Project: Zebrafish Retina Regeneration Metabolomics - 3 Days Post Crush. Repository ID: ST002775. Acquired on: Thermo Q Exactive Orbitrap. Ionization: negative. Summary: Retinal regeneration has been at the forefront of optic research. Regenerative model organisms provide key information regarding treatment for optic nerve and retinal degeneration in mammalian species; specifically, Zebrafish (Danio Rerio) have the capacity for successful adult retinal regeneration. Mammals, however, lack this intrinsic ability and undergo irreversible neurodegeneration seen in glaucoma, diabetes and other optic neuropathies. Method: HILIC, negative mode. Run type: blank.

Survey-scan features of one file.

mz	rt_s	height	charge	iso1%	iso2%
235.974	287	3.3e6	1	2	4
271.941	287	3.9e5	-	-	-
238.969	287	2.8e5	-	-	-
117.928	289	3.5e6	-	-	-
289.897	289	3.2e5	-	-	-
116.928	290	3.0e7	1	0	3
116.928	291	3.1e7	1	0	3
134.894	292	9.7e5	-	-	-
89.023	293	3.1e6	-	-	-
136.107	293	6.5e5	-	-	-
119.034	295	4.9e6	-	-	-
117.928	295	3.1e6	-	-	-
288.900	296	3.7e5	-	-	-
136.107	297	7.2e5	-	-	-
116.928	298	2.8e7	-	-	-
115.920	299	1.3e6	-	-	-
144.923	301	9.4e5	-	-	-
116.920	301	3.0e5	-	-	-
105.018	302	4.7e5	-	-	-
202.987	302	2.5e5	-	-	-
136.107	303	7.9e5	-	-	-
116.928	304	2.9e7	1	0	-
89.023	304	4.7e6	-	-	-
141.016	307	7.0e6	-	-	-
101.023	307	5.2e5	-	-	-
154.947	307	3.4e5	-	-	-
89.023	308	5.1e6	-	-	-
116.928	309	2.6e7	-	-	-
232.979	312	8.9e5	-	-	-
235.954	313	1.1e6	-	-	-
286.913	313	6.1e5	-	-	-
273.884	313	4.1e5	-	-	-
103.039	313	2.7e5	-	-	-
288.910	313	2.6e5	-	-	-
89.023	314	6.1e6	-	-	-
136.107	314	8.5e5	-	-	-
116.928	315	2.7e7	-	-	-
141.016	315	1.1e7	-	-	-
173.957	315	5.7e5	1	16	-
292.947	315	3.0e5	-	-	-
232.925	316	2.1e6	-	-	-
310.903	316	7.9e5	-	-	-
129.055	316	6.9e5	1	7	-
233.924	316	3.1e5	1	14	-
117.928	317	3.1e6	-	-	-
232.979	317	1.0e6	1	2	-
101.023	317	5.8e5	-	-	-
154.947	317	4.3e5	-	-	-
174.954	317	3.4e5	-	-	-
292.892	317	3.1e5	-	-	-
136.107	318	8.4e5	-	-	-
313.932	318	5.4e5	-	-	-
89.023	319	6.3e6	-	-	-
272.884	319	2.2e6	-	-	-
234.872	320	3.1e5	-	-	-
240.871	321	5.1e5	-	-	-
238.870	321	3.6e5	-	-	-
237.871	321	3.4e5	-	-	-
89.023	322	7.4e6	1	4	-
141.016	323	1.6e7	-	-	-
194.906	323	9.1e6	1	0	2
158.938	323	8.8e6	-	-	-
117.928	323	3.6e6	-	-	-
217.003	323	2.9e6	1	7	1
195.906	323	1.3e6	1	12	2
192.911	323	4.4e5	-	-	-
154.947	323	3.9e5	-	-	-
101.023	324	6.5e5	1	6	-
103.039	324	3.1e5	-	-	-
116.928	325	2.9e7	1	0	3
89.023	325	8.1e6	-	-	-
75.008	325	7.6e5	-	-	-
156.990	326	1.3e6	1	4	9
316.980	326	3.9e5	1	14	47
317.977	327	5.3e5	1	8	-
103.039	327	3.2e5	-	-	-
117.928	328	3.2e6	-	-	-
236.953	328	1.7e6	1	3	2
215.010	328	5.6e5	-	-	-
299.007	328	3.3e5	1	11	-
135.075	328	3.3e5	-	-	-
141.013	328	3.2e5	-	-	-
156.944	329	5.0e5	-	-	-
201.906	329	4.4e5	-	-	-
158.938	330	9.6e6	1	2	3
89.023	330	7.4e6	-	-	-
129.055	330	7.1e5	-	-	-
124.006	331	1.1e6	-	-	-
208.985	331	3.2e5	-	-	-
172.981	331	2.6e5	-	-	-
141.016	332	7.2e7	-	-	-
89.023	332	6.3e6	-	-	-
146.965	332	6.2e6	-	-	-
119.034	332	4.9e6	-	-	-
131.034	332	1.1e6	-	-	-
116.928	334	2.7e7	-	-	-
141.013	336	6.6e5	-	-	-
119.946	336	4.5e5	-	-	-
141.020	337	2.7e5	-	-	-
143.107	338	1.0e6	-	-	-
633.037	338	2.9e5	1	19	-
141.016	339	1.4e8	1	0	1
223.020	339	8.2e6	1	6	2
142.019	339	5.5e6	1	2	1
127.000	339	5.2e6	1	4	1
305.024	339	4.5e6	1	8	1
387.027	339	2.1e6	1	11	3
143.991	339	1.6e6	1	3	-
469.030	339	9.7e5	1	13	-
551.034	339	5.7e5	1	16	-
209.004	339	4.7e5	-	-	-
291.008	339	3.7e5	1	8	-
116.928	341	1.2e7	-	-	-
119.034	341	4.8e6	-	-	-
217.003	342	1.1e6	-	-	-
101.980	343	7.4e5	-	-	-
119.946	343	5.5e5	-	-	-
116.972	343	3.7e5	-	-	-
116.928	347	1.8e7	-	-	-
158.939	347	4.0e6	-	-	-
236.953	347	1.2e6	1	4	-
254.962	347	4.0e5	-	-	-
201.997	350	1.1e6	-	-	-
118.022	350	8.1e5	-	-	-
133.013	352	3.0e5	-	-	-
155.001	353	4.1e6	-	-	-
145.050	353	1.3e6	1	6	-
133.013	358	3.5e5	-	-	-
377.087	362	4.1e6	1	12	30
404.106	362	2.9e6	1	13	3
459.046	362	1.5e6	1	14	6
426.127	362	1.0e6	1	18	-
133.013	362	4.0e5	-	-	-
119.034	363	4.8e6	-	-	-
341.110	363	4.1e6	1	13	2
401.131	363	4.1e6	1	15	3
483.134	363	5.6e5	1	17	-
116.928	364	2.0e7	-	-	-
131.034	364	1.9e6	1	5	-
136.107	365	5.4e5	-	-	-
116.928	366	2.1e7	-	-	-
117.928	366	2.4e6	-	-	-
155.001	367	4.8e6	-	-	-
196.073	367	4.7e5	-	-	-
314.928	368	4.0e5	-	-	-
133.013	371	4.1e5	-	-	-
116.928	373	2.2e7	-	-	-
141.016	373	1.8e7	-	-	-
116.928	374	2.1e7	-	-	-
101.060	375	1.0e6	-	-	-
136.107	375	5.0e5	-	-	-
133.013	376	4.7e5	1	6	-
101.023	376	3.1e5	-	-	-
155.001	379	5.1e6	-	-	-
434.862	381	3.3e5	1	27	-
101.023	384	3.0e5	-	-	-
116.928	388	2.3e7	-	-	-
155.001	392	5.4e6	-	-	-
174.040	394	7.9e5	-	-	-
101.023	394	3.0e5	-	-	-
116.928	396	2.3e7	-	-	-
154.947	398	5.9e5	-	-	-
172.957	399	7.4e6	-	-	-
136.107	399	4.7e5	-	-	-
173.957	401	7.5e5	-	-	-
133.013	402	7.0e5	-	-	-
372.867	402	3.1e5	-	-	-
138.970	404	3.8e5	-	-	-
158.939	406	3.2e6	-	-	-
133.013	406	7.6e5	-	-	-
257.975	406	6.3e5	-	-	-
235.954	407	7.6e5	-	-	-
313.932	407	5.3e5	-	-	-
274.881	407	2.7e5	-	-	-
116.928	409	2.4e7	-	-	-
155.001	409	5.7e6	-	-	-
84.008	409	5.1e5	-	-	-
141.016	410	1.5e7	-	-	-
368.872	410	3.0e5	-	-	-
136.107	411	5.0e5	-	-	-
101.023	412	3.2e5	-	-	-
232.925	414	6.8e6	-	-	-
292.892	414	2.1e6	-	-	-
370.870	414	1.9e6	1	26	-
311.902	414	1.1e6	-	-	-
292.947	414	1.1e6	-	-	-
133.013	414	8.5e5	-	-	-
293.892	414	4.3e5	-	-	-
310.903	415	5.0e6	-	-	-
233.924	415	1.0e6	-	-	-
154.947	415	5.6e5	-	-	-
101.023	416	2.9e5	-	-	-
430.837	416	2.7e5	-	-	-
374.895	417	2.8e5	-	-	-
133.013	419	9.4e5	-	-	-
136.107	420	4.8e5	-	-	-
101.060	421	1.2e6	-	-	-
174.954	423	4.9e5	-	-	-
335.953	423	3.0e5	1	19	-
116.928	424	2.2e7	-	-	-
155.001	424	5.8e6	-	-	-
116.928	428	2.2e7	-	-	-
234.922	428	6.5e5	-	-	-
101.023	428	2.9e5	-	-	-
370.924	428	2.7e5	1	25	20
312.900	429	6.6e5	1	18	-
146.045	430	3.8e5	-	-	-
133.013	431	1.0e6	-	-	-
294.889	431	2.8e5	-	-	-
155.001	432	5.7e6	-	-	-
116.928	433	2.1e7	-	-	-
141.016	435	1.5e7	-	-	-
101.060	435	1.3e6	-	-	-
232.979	435	1.3e6	-	-	-
155.001	437	5.6e6	-	-	-
136.107	440	4.5e5	-	-	-
133.013	441	1.2e6	-	-	-
116.928	442	2.3e7	-	-	-
141.016	443	1.6e7	-	-	-
141.016	446	1.7e7	-	-	-
155.001	446	5.7e6	-	-	-
101.023	446	2.8e5	-	-	-
141.016	449	1.5e7	-	-	-
136.107	449	4.3e5	-	-	-
116.928	450	2.3e7	-	-	-
133.013	450	1.3e6	-	-	-
141.016	452	1.5e7	-	-	-
116.928	454	2.7e7	1	0	-
272.884	454	3.1e6	-	-	-
350.861	454	9.0e5	1	23	-
273.884	454	6.4e5	1	9	-
192.911	454	5.0e5	-	-	-
96.969	454	4.7e5	-	-	-
288.910	454	4.5e5	-	-	-
196.902	454	3.1e5	-	-	-
290.894	454	3.0e5	-	-	-
214.859	454	2.8e5	-	-	-
194.906	455	1.1e7	-	-	-
117.928	455	3.1e6	-	-	-
208.935	455	2.9e6	-	-	-
216.854	455	2.8e6	-	-	-
96.959	455	2.7e6	-	-	-
195.906	455	1.5e6	1	10	3
210.932	455	1.1e6	-	-	-
286.913	455	1.1e6	-	-	-
217.854	455	5.8e5	-	-	-
178.963	455	5.1e5	-	-	-
174.947	455	4.2e5	-	-	-
200.945	455	3.1e5	-	-	-
209.934	455	2.9e5	-	-	-
116.928	456	2.7e7	1	0	-
155.001	457	5.6e6	-	-	-
101.023	459	2.9e5	-	-	-
141.016	461	1.4e7	-	-	-
136.107	466	4.2e5	-	-	-
129.091	466	3.3e5	-	-	-
155.001	473	5.3e6	-	-	-
96.969	473	5.8e5	-	-	-
116.928	475	2.2e7	-	-	-
136.107	475	4.4e5	-	-	-
178.972	475	2.8e5	-	-	-
101.023	477	3.0e5	-	-	-
141.016	479	1.5e7	-	-	-
116.928	480	2.3e7	-	-	-
116.928	485	2.2e7	1	0	-
141.016	487	1.5e7	-	-	-
154.947	491	4.8e5	-	-	-
101.023	491	2.8e5	-	-	-
136.107	498	4.2e5	-	-	-
116.928	505	2.2e7	-	-	-
143.107	505	1.5e6	-	-	-
97.040	505	3.6e5	-	-	-
141.016	506	1.6e7	-	-	-
154.062	508	3.3e5	-	-	-
101.023	513	2.7e5	-	-	-
116.928	515	2.1e7	-	-	-
141.016	515	1.6e7	-	-	-
158.939	516	2.3e6	-	-	-
116.928	518	2.0e7	-	-	-
155.001	518	4.6e6	-	-	-
136.107	519	4.4e5	-	-	-
101.060	522	1.2e6	-	-	-
141.016	523	1.6e7	-	-	-
119.034	523	4.0e6	-	-	-
119.034	527	4.3e6	-	-	-
101.023	527	2.6e5	-	-	-
116.928	528	1.9e7	-	-	-
116.928	531	2.0e7	-	-	-
141.016	531	1.6e7	-	-	-
158.938	532	2.2e6	-	-	-
116.928	535	1.9e7	-	-	-
116.928	538	1.9e7	-	-	-
141.016	538	1.6e7	-	-	-
136.107	538	4.2e5	-	-	-
96.969	539	4.0e5	-	-	-
116.928	540	1.9e7	-	-	-
97.040	540	4.1e5	-	-	-
141.016	541	1.6e7	-	-	-
101.023	541	2.7e5	-	-	-
158.938	546	2.0e6	-	-	-
201.025	547	5.9e5	1	6	-
154.947	548	3.6e5	-	-	-
116.928	550	1.8e7	-	-	-
116.928	552	1.8e7	-	-	-
155.001	552	4.3e6	-	-	-
101.023	552	2.7e5	-	-	-
136.107	557	4.1e5	-	-	-
97.040	558	4.3e5	-	-	-
119.034	561	4.3e6	-	-	-
129.055	561	3.8e5	-	-	-
101.023	563	2.7e5	-	-	-
174.954	565	2.9e5	-	-	-
116.928	566	1.7e7	-	-	-
119.034	566	4.1e6	-	-	-
97.040	566	4.4e5	-	-	-
242.080	567	4.6e5	-	-	-
101.023	568	2.6e5	-	-	-
158.939	570	2.2e6	-	-	-
141.016	573	1.6e7	-	-	-
101.023	573	2.7e5	-	-	-
136.107	574	4.4e5	-	-	-
119.034	575	4.2e6	-	-	-
116.928	576	1.7e7	-	-	-
97.040	577	4.3e5	-	-	-
141.016	582	1.7e7	-	-	-
236.977	583	2.8e5	-	-	-
116.928	585	1.6e7	-	-	-
97.040	585	4.3e5	-	-	-
235.974	589	4.3e6	-	-	-
119.034	591	4.3e6	-	-	-
299.007	591	5.8e5	-	-	-
136.107	591	4.2e5	-	-	-
217.003	593	9.4e6	1	7	1
202.987	593	3.0e5	-	-	-
155.001	594	3.8e6	-	-	-
97.040	594	4.3e5	-	-	-
116.928	595	1.5e7	-	-	-
116.928	602	1.5e7	-	-	-
271.941	603	5.0e5	-	-	-
97.040	604	4.5e5	-	-	-
155.001	605	3.7e6	-	-	-
116.928	608	1.5e7	-	-	-
158.939	608	2.2e6	-	-	-
107.024	608	2.9e5	-	-	-
141.016	609	1.7e7	-	-	-
143.107	609	1.5e6	-	-	-
101.023	610	2.8e5	-	-	-
119.034	611	4.3e6	-	-	-
136.107	611	4.2e5	-	-	-
234.976	613	4.0e6	1	6	1
116.928	614	1.5e7	-	-	-
158.939	614	2.0e6	-	-	-
97.040	615	4.3e5	-	-	-
141.016	616	1.7e7	-	-	-
155.001	617	3.6e6	-	-	-
101.023	617	2.8e5	-	-	-
141.016	618	1.6e7	-	-	-
101.023	622	2.6e5	-	-	-
143.107	624	1.6e6	-	-	-
236.972	624	1.5e6	-	-	-
97.040	626	4.5e5	-	-	-
155.001	628	3.6e6	-	-	-
158.939	629	2.2e6	-	-	-
101.023	629	2.6e5	-	-	-
136.107	630	3.8e5	-	-	-
116.928	635	1.4e7	-	-	-
116.928	637	1.4e7	-	-	-
109.040	639	3.6e5	-	-	-
155.001	641	3.6e6	-	-	-
141.016	644	1.7e7	-	-	-
158.939	646	2.0e6	-	-	-
136.107	646	3.4e5	-	-	-
116.928	650	1.4e7	-	-	-
155.001	650	3.6e6	-	-	-
119.034	651	4.2e6	-	-	-
101.023	651	2.7e5	-	-	-
155.001	655	3.5e6	-	-	-
121.040	655	3.2e5	-	-	-
141.016	656	1.7e7	-	-	-
119.034	657	4.1e6	-	-	-
136.107	657	3.7e5	-	-	-
158.939	658	1.9e6	-	-	-
91.029	658	3.1e5	-	-	-
107.024	658	2.9e5	1	7	-
146.965	660	1.6e6	-	-	-
97.040	660	5.0e5	-	-	-
116.928	666	2.0e7	-	-	-
97.040	670	4.3e5	-	-	-
155.001	671	4.5e6	-	-	-
119.034	671	4.3e6	-	-	-
158.938	671	2.7e6	-	-	-
289.897	671	3.3e5	-	-	-
141.016	672	1.3e7	-	-	-
136.107	672	3.6e5	-	-	-
117.928	673	2.9e6	-	-	-
529.464	673	3.6e5	1	38	8
116.928	674	2.9e7	-	-	-
129.091	677	3.6e5	-	-	-
116.928	679	3.4e7	-	-	-
119.034	679	4.0e6	-	-	-
